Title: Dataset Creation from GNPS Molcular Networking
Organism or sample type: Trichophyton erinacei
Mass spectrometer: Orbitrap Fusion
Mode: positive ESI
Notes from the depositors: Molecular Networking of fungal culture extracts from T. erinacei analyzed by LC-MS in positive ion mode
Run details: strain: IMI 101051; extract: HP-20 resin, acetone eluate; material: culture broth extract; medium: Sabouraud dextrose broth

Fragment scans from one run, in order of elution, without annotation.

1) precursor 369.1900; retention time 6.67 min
mz, intensity
144.151, 3
209.151, 5
210.092, 2
226.116, 4
227.136, 2
238.061, 4
253.104, 9
254.243, 17
255.097, 41
256.075, 9
275.106, 3
278.264, 3
279.086, 3
295.219, 2
303.127, 4
304.189, 3
306.236, 2
309.063, 5
319.985, 2
321.169, 100
322.164, 17
323.190, 18
324.140, 12
325.156, 4
326.210, 7
333.167, 8
338.206, 2
339.113, 4
340.201, 8
341.174, 15
342.146, 7
350.115, 10
351.147, 35
352.139, 11
353.070, 5

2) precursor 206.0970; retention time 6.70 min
mz, intensity
147.117, 20
181.046, 26
191.904, 64
201.138, 36
202.937, 100

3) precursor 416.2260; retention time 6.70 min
mz, intensity
143.178, 2
171.079, 15
242.110, 7
246.106, 7
270.145, 46
271.087, 5
313.160, 25
314.161, 4
341.142, 100
342.149, 15
398.176, 5

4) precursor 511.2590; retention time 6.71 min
mz, intensity
188.139, 8
242.178, 3
270.108, 6
341.149, 7
398.187, 6
412.179, 5
440.213, 2
466.197, 6
483.299, 100
484.320, 18
493.244, 20
494.255, 5

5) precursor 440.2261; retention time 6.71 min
mz, intensity
188.064, 15
242.248, 4
270.125, 11
327.154, 9
341.236, 7
412.279, 100
413.232, 20
422.233, 7

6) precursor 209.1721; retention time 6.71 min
mz, intensity
86.089, 9
137.149, 5
149.101, 31
150.066, 4
161.080, 5
163.159, 26
164.116, 15
165.067, 9
166.050, 4
173.091, 3
179.173, 2
180.217, 2
181.149, 12
191.199, 100
192.140, 13
205.083, 3

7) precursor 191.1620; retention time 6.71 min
mz, intensity
135.059, 2
136.051, 4
148.175, 3
149.101, 38
150.062, 3
161.135, 13
162.159, 6
163.109, 100
164.134, 11
173.138, 16
174.088, 5

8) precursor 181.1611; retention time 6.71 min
mz, intensity
68.001, 5
70.011, 7
85.015, 5
86.041, 12
113.136, 100
114.070, 5
153.136, 52
154.134, 5

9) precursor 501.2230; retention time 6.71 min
mz, intensity
155.058, 3
226.177, 3
243.133, 5
283.175, 3
333.201, 3
345.076, 3
347.139, 2
354.120, 11
359.192, 7
371.056, 3
373.351, 3
399.193, 18
412.134, 5
428.414, 6
430.234, 14
431.041, 4
440.162, 3
444.226, 3
456.187, 25
457.159, 4
458.105, 4
473.208, 81
474.131, 13
483.231, 100
484.253, 26

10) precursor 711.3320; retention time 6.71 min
mz, intensity
427.120, 11
483.191, 18
507.224, 11
520.370, 11
536.121, 10
543.345, 13
548.286, 11
567.186, 10
585.022, 13
595.750, 14
611.248, 9
621.159, 8
628.153, 10
642.300, 20
644.431, 15
646.306, 12
653.168, 8
656.513, 10
657.273, 11
665.396, 10
668.446, 10
674.176, 22
675.209, 33
676.174, 15
680.438, 10
682.288, 9
683.379, 8
684.216, 13
687.400, 17
690.491, 9
692.266, 78
693.265, 100
694.165, 55
701.697, 17
702.301, 11
703.303, 10

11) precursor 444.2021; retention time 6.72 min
mz, intensity
169.108, 6
226.094, 4
276.160, 3
302.202, 3
347.182, 8
348.178, 3
371.276, 2
373.091, 15
387.138, 6
388.381, 3
399.237, 9
400.167, 3
416.213, 100
417.240, 17
426.189, 13
427.135, 3

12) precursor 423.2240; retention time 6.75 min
mz, intensity
279.144, 13
357.158, 74
358.129, 5
387.207, 8
405.215, 100
406.219, 4
